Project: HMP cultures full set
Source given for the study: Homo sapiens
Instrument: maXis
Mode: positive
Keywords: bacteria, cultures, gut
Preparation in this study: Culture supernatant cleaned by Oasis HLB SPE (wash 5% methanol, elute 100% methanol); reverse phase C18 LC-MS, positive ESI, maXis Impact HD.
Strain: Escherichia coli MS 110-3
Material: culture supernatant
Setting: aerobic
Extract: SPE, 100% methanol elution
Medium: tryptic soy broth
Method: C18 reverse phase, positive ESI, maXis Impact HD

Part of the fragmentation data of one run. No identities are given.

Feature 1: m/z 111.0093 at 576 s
strong (>30%): 87.993 96.998 106.003
medium (5-30%): 77.057 78.987 86.997 97.992

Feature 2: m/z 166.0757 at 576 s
strong (>30%): 120.070 166.079
medium (5-30%): 124.075 149.047
weak (<5%): 82.933 107.038 120.147 121.071 123.083 125.071 134.961 139.110 149.068

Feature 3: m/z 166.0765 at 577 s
strong (>30%): 120.070
medium (5-30%): 103.043 121.073 124.076 131.035 149.047 151.946
weak (<5%): 80.936 84.042 105.052 126.047 139.107

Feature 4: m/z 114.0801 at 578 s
strong (>30%): 114.081
medium (5-30%): 74.926 79.036 98.993

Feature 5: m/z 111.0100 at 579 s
strong (>30%): 87.993 96.998
medium (5-30%): 97.993 100.003 106.005 111.007

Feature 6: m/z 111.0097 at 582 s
strong (>30%): 87.994 97.000 106.002
medium (5-30%): 79.987 83.986 107.002

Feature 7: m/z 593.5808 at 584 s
strong (>30%): 310.299 593.580
medium (5-30%): 309.313 311.301 327.323
weak (<5%): 83.072 90.967 310.035 328.329 591.384

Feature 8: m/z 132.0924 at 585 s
strong (>30%): 86.086
medium (5-30%): 87.084 97.000 105.059 106.001 111.010 120.009 121.953 123.951

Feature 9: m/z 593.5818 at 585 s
strong (>30%): 310.299 327.327 593.583
medium (5-30%): 223.208 309.316 311.300 328.327
weak (<5%): 80.935 157.002 282.269 309.267 310.370 312.290 318.063 398.968 423.228 590.512 591.396

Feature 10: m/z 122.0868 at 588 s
strong (>30%): 105.059 122.085
weak (<5%): 83.049 103.043 106.062

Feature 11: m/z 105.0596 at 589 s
strong (>30%): 105.060
medium (5-30%): 103.044 103.106

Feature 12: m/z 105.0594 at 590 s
strong (>30%): 105.060
medium (5-30%): 79.043 103.042
